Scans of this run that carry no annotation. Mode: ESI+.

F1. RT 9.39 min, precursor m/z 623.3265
|m/e|int|
|---|---|
|435.2165|88|
|449.2335|71|
|450.2378|80|
|463.2115|130|
|464.2139|98|
|477.2268|134|
|478.2375|112|
|479.2421|64|
|533.2481|64|
|545.2537|193|
|546.2568|68|
|550.2579|1000|
|551.2625|509|
|552.2653|75|
|573.2466|80|
|595.2525|63|
|605.2775|163|
|606.2757|57|

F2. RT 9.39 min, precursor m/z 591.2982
|m/e|int|
|---|---|
|457.2386|210|
|459.2143|252|
|459.2578|260|
|460.2225|198|
|476.2245|316|
|485.2352|547|
|486.2083|439|
|487.2115|341|
|488.2140|175|
|504.2534|192|
|515.2406|773|
|516.2449|252|
|531.2413|865|
|532.2457|610|
|541.2275|187|
|559.2347|1000|
|560.2370|400|
|561.2300|176|

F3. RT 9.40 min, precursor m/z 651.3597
|m/e|int|
|---|---|
|345.2358|164|
|476.2216|139|
|477.2340|135|
|485.2372|265|
|493.3917|148|
|500.2218|126|
|513.2272|128|
|515.2416|161|
|521.2497|281|
|531.2379|663|
|532.2427|331|
|533.2448|200|
|549.2503|1000|
|550.2479|468|
|559.2314|568|
|560.2380|275|
|605.2751|541|
|637.4338|283|

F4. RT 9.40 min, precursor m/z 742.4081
|m/e|int|
|---|---|
|311.2538|85|
|465.2278|94|
|487.2155|96|
|501.2278|255|
|502.2390|113|
|503.2471|106|
|594.3183|156|
|595.3322|80|
|622.3181|150|
|634.3155|563|
|635.3217|277|
|636.3181|90|
|650.3113|144|
|651.3199|299|
|708.9653|96|
|724.3492|1000|
|725.3549|528|
|726.3605|157|

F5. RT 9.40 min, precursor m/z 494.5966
|m/e|int|
|---|---|
|95.0842|697|
|131.0832|591|
|133.0985|667|
|158.9584|652|
|177.1588|773|
|189.1599|682|
|209.0830|652|
|237.2373|682|
|246.8576|652|
|263.1625|606|
|270.3179|667|
|288.9177|606|
|293.1435|606|
|302.2395|621|
|337.1370|621|
|395.3208|652|
|475.3859|1000|
|491.2896|636|

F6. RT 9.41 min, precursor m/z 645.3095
|m/e|int|
|---|---|
|95.0454|374|
|119.0842|428|
|195.0577|435|
|236.0952|397|
|337.2650|374|
|387.1796|351|
|517.2457|420|
|526.2516|420|
|537.2291|756|
|540.2324|389|
|577.3196|389|
|585.2445|1000|
|586.2483|466|
|587.2548|519|
|595.2299|389|
|601.2637|588|
|631.5021|405|
|643.4587|443|

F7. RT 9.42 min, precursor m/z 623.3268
|m/e|int|
|---|---|
|460.2188|88|
|463.2116|152|
|476.2232|114|
|477.2300|143|
|478.2320|88|
|503.2410|114|
|521.2160|140|
|535.2574|142|
|545.2545|1000|
|546.2563|355|
|547.2593|99|
|550.2579|795|
|551.2593|307|
|564.2770|166|
|573.2499|423|
|574.2491|324|
|605.2727|362|
|606.2794|184|

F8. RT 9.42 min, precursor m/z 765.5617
|m/e|int|
|---|---|
|109.0965|141|
|147.1135|184|
|293.2097|146|
|294.2070|155|
|309.2373|170|
|311.2566|202|
|473.2979|148|
|495.2908|955|
|496.2956|211|
|497.3067|253|
|511.2859|1000|
|512.2877|561|
|532.8640|134|
|603.4748|150|
|624.3388|137|
|749.5176|130|
|762.4799|323|
|763.4955|197|

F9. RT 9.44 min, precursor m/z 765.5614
|m/e|int|
|---|---|
|205.1981|92|
|291.1593|157|
|301.1950|94|
|311.2530|175|
|312.2632|154|
|363.2213|92|
|473.3062|110|
|494.2792|98|
|495.2888|224|
|496.3017|98|
|511.2887|1000|
|512.2906|174|
|513.2864|206|
|686.4470|92|
|761.4844|109|
|762.0690|89|
|762.4818|116|
|763.4738|190|

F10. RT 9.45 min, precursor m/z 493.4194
|m/e|int|
|---|---|
|103.8841|305|
|107.0802|305|
|123.1159|344|
|143.0879|311|
|155.0662|324|
|195.1767|364|
|237.2397|351|
|249.1858|305|
|303.2537|338|
|318.7916|311|
|394.3139|324|
|399.1993|344|
|421.7053|338|
|424.3374|318|
|456.7192|331|
|475.3834|1000|
|476.3774|450|
|490.8029|378|

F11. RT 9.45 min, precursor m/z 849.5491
|m/e|int|
|---|---|
|259.0761|183|
|313.1779|206|
|413.2118|160|
|487.3674|202|
|495.2947|206|
|527.2795|476|
|535.2849|245|
|549.2625|220|
|567.3083|351|
|637.4031|247|
|666.4349|160|
|707.4351|287|
|763.4976|187|
|781.5064|1000|
|782.5089|499|
|783.5146|318|
|803.4943|393|
|804.4960|247|

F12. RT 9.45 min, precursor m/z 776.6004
|m/e|int|
|---|---|
|309.2431|138|
|311.2564|95|
|315.1046|124|
|373.1113|103|
|413.2138|342|
|485.2376|101|
|487.3728|182|
|495.2933|481|
|541.3016|98|
|545.4506|161|
|567.3107|509|
|609.3600|200|
|623.3739|152|
|637.3980|161|
|665.4202|104|
|707.4346|1000|
|708.4329|134|
|763.4960|173|

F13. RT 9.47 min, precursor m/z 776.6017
|m/e|int|
|---|---|
|310.2451|70|
|311.2552|190|
|373.1096|141|
|413.2146|87|
|453.2110|164|
|493.3898|134|
|495.2913|268|
|545.4559|92|
|554.3112|76|
|563.4692|73|
|567.3125|301|
|595.3439|87|
|609.3632|91|
|623.3707|75|
|637.3909|102|
|707.4345|1000|
|708.4375|155|
|763.4891|140|

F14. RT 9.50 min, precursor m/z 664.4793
|m/e|int|
|---|---|
|228.1106|185|
|292.2704|167|
|337.1099|170|
|356.2147|195|
|364.2543|209|
|488.3492|160|
|512.8528|181|
|563.3187|160|
|565.2432|1000|
|566.2513|497|
|589.2853|387|
|590.2759|195|
|591.3000|263|
|621.2606|231|
|654.4510|185|
|661.9572|213|
|662.4464|206|
|662.4894|472|

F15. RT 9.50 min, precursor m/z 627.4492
|m/e|int|
|---|---|
|109.0984|150|
|155.1021|141|
|183.0609|141|
|229.1432|384|
|299.1475|117|
|311.2580|917|
|312.2595|315|
|345.2404|165|
|373.1844|456|
|399.2708|148|
|465.3568|401|
|466.3608|203|
|467.3742|141|
|591.3915|153|
|609.3990|1000|
|610.3999|423|
|611.4009|148|
|624.2945|267|

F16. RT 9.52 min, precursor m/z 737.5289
|m/e|int|
|---|---|
|165.1239|207|
|239.1282|167|
|251.1981|220|
|252.1998|182|
|311.2570|1000|
|312.2620|162|
|325.2314|194|
|380.3234|184|
|469.2809|374|
|493.3859|356|
|509.2665|429|
|510.2621|172|
|546.4742|149|
|561.4445|444|
|577.4407|184|
|705.4785|217|
|723.4977|162|
|734.4923|179|

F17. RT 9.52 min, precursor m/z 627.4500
|m/e|int|
|---|---|
|145.1019|115|
|153.1338|109|
|155.1034|124|
|229.1433|241|
|311.2560|609|
|312.2600|128|
|345.2373|146|
|351.2570|113|
|356.1935|104|
|373.1881|198|
|374.1872|113|
|465.3546|253|
|466.3496|288|
|483.3674|124|
|484.3757|134|
|591.3876|149|
|609.3962|1000|
|610.4014|335|

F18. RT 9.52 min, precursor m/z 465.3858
|m/e|int|
|---|---|
|131.0826|466|
|161.1191|534|
|163.1491|545|
|233.0640|477|
|235.2049|477|
|242.2871|455|
|243.2985|466|
|260.8555|557|
|293.2477|500|
|313.0459|455|
|340.8511|477|
|377.1821|614|
|397.3207|488|
|430.1742|670|
|447.3420|704|
|463.2921|1000|
|463.3692|580|
|463.7935|466|

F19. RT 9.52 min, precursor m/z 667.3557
|m/e|int|
|---|---|
|169.2091|199|
|188.0820|211|
|282.2252|203|
|286.1979|207|
|286.2316|188|
|353.0138|203|
|358.7018|211|
|521.2463|192|
|565.2408|1000|
|566.2465|456|
|567.2470|192|
|591.2790|310|
|649.2878|249|
|663.7759|211|
|664.4365|801|
|664.9332|724|
|665.3382|368|
|665.4252|801|

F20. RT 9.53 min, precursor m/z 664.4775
|m/e|int|
|---|---|
|265.1872|138|
|297.1734|152|
|305.1380|143|
|309.1633|171|
|380.3855|152|
|393.1572|154|
|530.8751|174|
|551.2885|154|
|565.2439|1000|
|566.2491|317|
|567.2846|168|
|569.0779|140|
|589.2697|163|
|621.2563|185|
|622.2645|239|
|649.3436|233|
|662.4517|382|
|662.9301|233|

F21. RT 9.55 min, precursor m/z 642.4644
|m/e|int|
|---|---|
|111.1160|367|
|203.7778|453|
|222.0050|376|
|256.0851|427|
|263.1303|444|
|288.9424|402|
|333.1898|709|
|342.1905|402|
|364.3068|376|
|413.1860|427|
|492.8906|573|
|506.7374|402|
|636.8578|453|
|639.4066|393|
|639.9376|539|
|640.3081|367|
|640.4074|1000|
|640.9534|462|

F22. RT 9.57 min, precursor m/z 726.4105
|m/e|int|
|---|---|
|297.2372|56|
|311.2567|61|
|413.3004|64|
|503.2398|59|
|561.4533|199|
|563.4683|102|
|618.3196|204|
|619.3181|112|
|634.3165|319|
|635.3205|130|
|662.3117|122|
|664.3132|56|
|706.4879|59|
|708.3527|1000|
|709.3576|471|
|710.3534|102|
|723.5021|245|
|724.5098|161|

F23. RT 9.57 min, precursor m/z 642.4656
|m/e|int|
|---|---|
|161.1221|268|
|166.0554|249|
|209.0509|224|
|225.1718|229|
|226.9463|366|
|251.1345|229|
|335.2678|254|
|363.1646|219|
|365.2537|229|
|621.8994|219|
|633.2924|293|
|635.5634|219|
|639.2831|254|
|639.4190|1000|
|639.9351|390|
|640.2823|444|
|640.3982|615|
|640.4626|370|

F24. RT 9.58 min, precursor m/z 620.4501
|m/e|int|
|---|---|
|133.0875|750|
|148.0783|605|
|197.1364|566|
|341.3446|579|
|342.1872|697|
|400.2342|592|
|419.0979|645|
|458.4907|789|
|513.2643|750|
|520.5814|592|
|535.2880|658|
|555.8629|618|
|601.7208|658|
|605.2852|816|
|617.9377|1000|
|617.9795|789|
|618.4358|947|
|618.9348|579|

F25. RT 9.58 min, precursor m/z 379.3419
|m/e|int|
|---|---|
|135.0733|553|
|141.1024|474|
|167.0675|474|
|288.8209|474|
|306.3569|500|
|311.1902|526|
|338.3360|513|
|376.2917|474|
|377.1522|579|
|377.2242|500|
|377.2759|553|
|377.3145|1000|

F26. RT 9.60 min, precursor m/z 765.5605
|m/e|int|
|---|---|
|163.1468|39|
|226.9470|43|
|237.2185|52|
|289.1555|38|
|291.1933|40|
|310.1023|42|
|311.2424|52|
|360.3175|45|
|406.3062|60|
|495.2906|404|
|496.2972|137|
|497.2867|47|
|509.2706|142|
|510.2789|57|
|601.4390|54|
|624.6562|46|
|658.2963|42|
|763.4944|1000|

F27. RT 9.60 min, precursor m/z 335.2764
|m/e|int|
|---|---|
|103.0358|736|
|140.1464|773|
|190.1267|717|
|195.1181|679|
|195.1737|698|
|309.0972|660|
|333.1715|849|
|333.2090|1000|
|333.2805|698|
|333.3274|472|

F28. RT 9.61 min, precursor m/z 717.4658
|m/e|int|
|---|---|
|105.0678|77|
|122.0944|92|
|273.0858|48|
|360.3217|1000|
|361.3272|158|
|382.3024|85|
|383.1861|57|
|410.8588|46|
|465.3621|46|
|466.5113|45|
|499.2072|47|
|501.2236|58|
|536.4483|44|
|536.5129|53|
|576.4044|51|
|597.4697|80|
|598.4774|85|
|715.4515|57|

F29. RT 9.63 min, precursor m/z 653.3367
|m/e|int|
|---|---|
|422.2419|927|
|452.2133|454|
|467.2312|349|
|493.2415|404|
|503.2418|739|
|504.2446|578|
|507.2709|816|
|535.2675|816|
|537.2463|371|
|552.2682|1000|
|566.2872|638|
|567.2888|385|
|579.2482|376|
|580.2551|362|
|593.2748|500|
|609.3044|459|
|620.9076|582|
|635.2798|394|

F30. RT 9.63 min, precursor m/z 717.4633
|m/e|int|
|---|---|
|105.0680|118|
|122.0968|81|
|131.0919|88|
|191.1187|73|
|219.0729|79|
|226.9489|110|
|353.4070|90|
|358.7325|91|
|360.3242|1000|
|361.3251|388|
|540.5450|68|
|555.3132|70|
|597.4663|296|
|598.4636|87|
|701.1943|73|
|713.4294|68|
|714.3489|68|
|714.3948|81|

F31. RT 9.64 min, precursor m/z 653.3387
|m/e|int|
|---|---|
|407.2219|503|
|422.2447|634|
|465.2265|896|
|466.2301|557|
|492.2130|564|
|503.2440|898|
|504.2456|493|
|521.2891|439|
|549.2857|1000|
|550.2906|457|
|552.2701|505|
|566.2863|965|
|567.2884|465|
|576.2635|339|
|579.2607|413|
|593.2812|648|
|607.2911|335|
|635.2837|584|

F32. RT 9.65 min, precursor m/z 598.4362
|m/e|int|
|---|---|
|122.1067|307|
|154.0370|373|
|230.1177|367|
|297.1298|320|
|311.8894|353|
|325.1739|307|
|445.3076|313|
|461.7826|407|
|463.9021|300|
|549.3785|293|
|583.2877|327|
|588.3918|360|
|594.8618|353|
|595.3750|1000|
|595.8411|307|
|595.9214|327|
|596.4050|593|
|596.8792|313|

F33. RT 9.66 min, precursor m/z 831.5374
|m/e|int|
|---|---|
|299.0625|97|
|354.0366|91|
|382.3158|91|
|469.3050|97|
|470.3688|111|
|473.3074|101|
|491.3019|96|
|509.2724|168|
|763.4952|1000|
|764.5036|386|
|765.2387|96|
|765.5104|214|
|766.2459|111|
|766.5045|108|
|785.4708|96|
|828.7042|113|
|829.6805|116|
|831.5311|111|

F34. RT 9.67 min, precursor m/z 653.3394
|m/e|int|
|---|---|
|422.2436|369|
|451.2131|245|
|465.2281|410|
|466.2322|252|
|503.2439|585|
|504.2477|292|
|521.2906|394|
|522.2953|238|
|549.2860|793|
|550.2881|380|
|566.2869|1000|
|567.2909|381|
|575.2654|350|
|576.2682|239|
|593.2744|421|
|607.2885|233|
|635.2855|610|
|636.2885|256|

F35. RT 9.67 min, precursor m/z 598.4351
|m/e|int|
|---|---|
|151.1336|402|
|158.9744|333|
|226.9525|341|
|240.2106|470|
|337.9263|371|
|338.1422|409|
|390.2296|485|
|395.2094|432|
|431.3406|326|
|463.1909|356|
|515.3500|356|
|529.3211|356|
|565.9222|477|
|595.3822|727|
|595.9310|667|
|596.3918|1000|
|596.4174|811|
|596.9252|341|

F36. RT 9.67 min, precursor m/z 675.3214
|m/e|int|
|---|---|
|226.9485|140|
|404.9347|114|
|420.2440|161|
|421.2320|112|
|430.9067|153|
|472.2559|117|
|498.2027|117|
|503.2463|258|
|517.3671|119|
|535.2732|201|
|543.2856|144|
|549.2844|1000|
|550.2852|424|
|571.2691|148|
|587.2651|131|
|599.2617|288|
|642.9157|114|
|644.3901|123|

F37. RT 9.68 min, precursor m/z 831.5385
|m/e|int|
|---|---|
|188.0226|67|
|288.9260|113|
|291.1948|82|
|309.1434|64|
|343.3113|74|
|491.2667|67|
|496.3035|82|
|509.2726|105|
|535.2872|106|
|657.3482|63|
|697.2556|71|
|763.4959|1000|
|764.4980|342|
|765.5063|120|
|816.3483|67|
|828.7094|114|
|829.4187|84|
|829.7223|75|

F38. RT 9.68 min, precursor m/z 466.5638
|m/e|int|
|---|---|
|121.0993|559|
|157.0829|488|
|188.0744|548|
|209.0165|535|
|209.1172|548|
|244.2468|476|
|265.9612|714|
|371.2350|548|
|385.1921|548|
|400.3858|535|
|418.3570|583|
|423.3175|1000|
|424.3226|845|
|425.3021|500|
|463.2809|488|
|463.7827|548|
|464.2792|583|
|464.3597|535|

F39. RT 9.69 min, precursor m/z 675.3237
|m/e|int|
|---|---|
|227.9549|172|
|260.9463|160|
|266.9801|163|
|469.0776|169|
|498.1972|323|
|521.3083|175|
|538.2900|166|
|540.8926|233|
|549.2841|958|
|550.2875|1000|
|571.2651|287|
|572.2694|254|
|616.2687|172|
|631.2875|245|
|671.4634|172|
|673.2344|205|
|673.4202|221|
|673.4642|263|

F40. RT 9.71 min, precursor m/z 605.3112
|m/e|int|
|---|---|
|420.2289|404|
|454.1457|333|
|459.2188|409|
|475.2534|368|
|476.2119|480|
|477.2276|462|
|485.2354|901|
|486.2060|632|
|486.2469|386|
|503.2475|485|
|504.2506|398|
|505.2576|667|
|515.2405|556|
|531.2455|854|
|532.2363|374|
|559.2323|1000|
|602.4397|456|
|603.4078|649|

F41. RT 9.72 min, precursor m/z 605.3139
|m/e|int|
|---|---|
|254.2446|437|
|473.2277|281|
|476.2184|588|
|485.2298|840|
|486.2206|378|
|513.2161|277|
|515.2370|1000|
|516.2540|340|
|531.2382|790|
|532.2352|584|
|559.2330|311|
|560.2337|365|
|570.4819|298|
|576.3803|302|
|588.5042|294|
|602.4817|281|
|603.3629|437|
|603.4195|693|

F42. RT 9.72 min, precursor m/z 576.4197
|m/e|int|
|---|---|
|111.1453|347|
|190.1350|367|
|232.1234|340|
|251.2017|327|
|311.2458|367|
|325.2353|500|
|326.2371|320|
|486.7765|367|
|561.2838|973|
|561.4512|700|
|562.2765|327|
|565.8926|480|
|566.3947|333|
|573.9131|353|
|574.3651|327|
|574.4099|1000|
|574.4671|440|
|574.5103|320|

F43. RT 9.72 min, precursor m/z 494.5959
|m/e|int|
|---|---|
|98.0962|272|
|137.1374|320|
|154.0788|266|
|211.0872|243|
|220.9239|260|
|221.9190|249|
|226.9520|1000|
|290.9181|266|
|299.0605|254|
|304.8847|249|
|321.1232|237|
|340.1134|254|
|364.3258|474|
|364.9529|237|
|424.8909|249|
|462.2524|260|
|492.2897|444|
|492.5642|243|

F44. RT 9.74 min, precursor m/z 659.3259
|m/e|int|
|---|---|
|227.0839|254|
|443.2008|261|
|444.2154|261|
|495.2085|217|
|526.1971|355|
|537.2292|295|
|538.2276|261|
|583.2598|567|
|599.2627|877|
|600.2640|545|
|609.2419|284|
|615.3069|243|
|619.2899|381|
|627.2584|582|
|628.2570|496|
|629.2533|235|
|641.2698|1000|
|657.3729|272|

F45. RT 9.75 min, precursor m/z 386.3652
|m/e|int|
|---|---|
|105.0694|1000|
|106.0680|158|
|122.0949|382|
|143.0904|162|
|147.0795|143|
|148.0790|206|
|190.1185|162|
|232.1572|217|
|302.2457|173|
|309.2092|154|
|319.2214|140|
|325.1588|169|
|328.3464|169|
|330.3402|165|
|349.3702|177|
|371.2188|261|
|384.2001|327|
|384.3118|254|

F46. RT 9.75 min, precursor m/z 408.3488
|m/e|int|
|---|---|
|122.0229|1000|
|129.0105|656|
|142.9288|754|
|149.1311|672|
|161.1370|820|
|177.1210|689|
|186.0895|623|
|205.1808|623|
|219.1731|820|
|294.8931|787|
|333.1169|820|
|362.7622|672|
|363.2665|672|
|367.0470|853|
|380.3200|640|
|393.3550|656|
|406.2225|738|
|406.3383|902|

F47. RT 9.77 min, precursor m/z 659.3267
|m/e|int|
|---|---|
|521.1898|174|
|537.2255|227|
|538.2309|193|
|539.1991|134|
|540.2129|124|
|541.2108|124|
|571.2314|147|
|583.2689|150|
|584.2652|122|
|599.2608|1000|
|600.2685|390|
|609.2427|176|
|610.2534|137|
|627.2600|398|
|628.2598|158|
|641.2722|372|
|642.2729|253|
|657.3624|159|

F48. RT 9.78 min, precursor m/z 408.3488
|m/e|int|
|---|---|
|150.1318|661|
|183.9860|1000|
|235.1322|661|
|258.0669|875|
|271.2046|679|
|307.2526|750|
|308.0992|589|
|322.0942|821|
|343.1633|786|
|371.1519|929|
|374.2547|661|
|375.3143|661|
|406.1887|696|
|406.3191|661|

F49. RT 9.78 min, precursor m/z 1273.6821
|m/e|int|
|---|---|
|619.2881|266|
|620.2928|115|
|637.3000|1000|
|638.3029|461|
|639.3045|118|
|659.2818|31|

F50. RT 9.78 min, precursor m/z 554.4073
|m/e|int|
|---|---|
|188.0960|434|
|210.1168|450|
|232.1265|364|
|284.9238|403|
|303.1047|442|
|327.2800|504|
|371.2575|481|
|390.2313|380|
|401.3336|372|
|402.2951|465|
|417.2950|512|
|417.7216|426|
|519.7911|380|
|531.3577|457|
|543.8982|519|
|551.3450|1000|
|551.3845|659|
|552.3665|667|

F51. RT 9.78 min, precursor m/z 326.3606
|m/e|int|
|---|---|
|95.0820|162|
|102.0965|121|
|111.0803|115|
|123.1137|124|
|130.1184|124|
|156.1312|133|
|158.1509|118|
|165.1256|124|
|185.8155|139|
|186.1846|171|
|194.9292|139|
|207.0240|118|
|243.8826|115|
|252.9639|130|
|256.2623|1000|
|263.2725|121|
|286.3096|115|
|324.3172|121|

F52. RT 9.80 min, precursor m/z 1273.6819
|m/e|int|
|---|---|
|417.2920|32|
|619.2897|233|
|620.2899|96|
|621.3013|31|
|636.2913|37|
|637.2255|33|
|637.3015|1000|
|638.3026|425|
|638.6926|33|
|639.3041|111|
|659.2797|46|

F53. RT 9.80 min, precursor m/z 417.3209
|m/e|int|
|---|---|
|110.1050|120|
|151.1505|153|
|185.0918|143|
|193.0470|130|
|196.0869|133|
|327.2605|1000|
|328.2650|273|
|348.3310|136|
|349.1791|156|
|353.2800|120|
|364.3145|201|
|372.2513|120|
|374.8209|123|
|375.3336|123|
|411.2825|256|
|414.2913|149|
|414.3480|192|
|415.3679|127|

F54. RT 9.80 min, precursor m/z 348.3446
|m/e|int|
|---|---|
|171.0135|933|
|211.0208|1000|
|234.9094|633|
|253.1791|600|
|281.9048|700|
|308.1813|967|
|308.3770|850|
|309.2689|734|
|313.0852|633|
|344.6802|900|

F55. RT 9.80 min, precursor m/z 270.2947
|m/e|int|
|---|---|
|86.1015|500|
|159.0670|514|
|163.9920|714|
|170.1349|657|
|183.1213|1000|
|187.1445|614|
|192.0031|600|
|207.0698|714|
|208.0677|586|
|213.1483|657|
|223.1572|586|
|239.0979|800|
|239.1472|500|
|262.1112|514|
|263.1207|514|
|268.1551|543|

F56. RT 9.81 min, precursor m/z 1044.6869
|m/e|int|
|---|---|
|158.9667|64|
|226.9551|47|
|362.7776|44|
|368.1576|56|
|369.0097|45|
|486.2103|46|
|628.2666|51|
|659.1037|42|
|659.2849|1000|
|660.2838|381|
|661.2888|133|
|662.2819|111|
|705.3085|42|
|867.4084|49|
|873.8742|43|
|931.9438|54|
|1041.7172|91|
|1042.7341|74|

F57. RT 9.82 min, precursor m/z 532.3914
|m/e|int|
|---|---|
|95.0879|662|
|128.9496|620|
|346.7269|690|
|393.1858|690|
|395.2328|1000|
|395.7315|620|
|406.7903|662|
|421.2438|676|
|445.3199|634|
|471.8112|648|
|489.8160|606|
|505.2426|662|
|521.3575|718|
|529.3336|761|
|529.4046|817|
|530.3262|1000|
|530.3877|887|
|530.5302|915|

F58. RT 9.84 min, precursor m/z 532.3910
|m/e|int|
|---|---|
|158.9669|303|
|175.0719|355|
|210.1199|310|
|235.0836|303|
|254.1304|323|
|363.7985|439|
|395.2331|555|
|395.7284|432|
|418.2987|445|
|447.2375|316|
|456.2988|303|
|496.3262|329|
|521.3521|361|
|521.8687|1000|
|529.3967|813|
|530.3304|639|
|530.3685|619|
|530.5272|387|

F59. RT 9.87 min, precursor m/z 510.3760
|m/e|int|
|---|---|
|226.9496|141|
|229.0563|150|
|232.0542|144|
|284.3065|177|
|306.8975|263|
|329.2471|144|
|341.3376|156|
|371.1623|199|
|400.3302|153|
|418.3083|153|
|428.3347|138|
|432.3293|144|
|467.2048|171|
|475.2191|168|
|483.0610|162|
|507.3218|428|
|508.3433|220|
|508.5426|1000|

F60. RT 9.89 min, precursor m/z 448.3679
|m/e|int|
|---|---|
|366.3361|1000|
|367.3377|293|
|368.3422|42|

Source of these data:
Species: Cyanobacteria
Acquired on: maXis
Preparation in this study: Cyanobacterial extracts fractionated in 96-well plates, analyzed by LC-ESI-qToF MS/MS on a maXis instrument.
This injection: method: LC-ESI-qToF MS/MS, maXis
Study: Cyanobacteria
MassIVE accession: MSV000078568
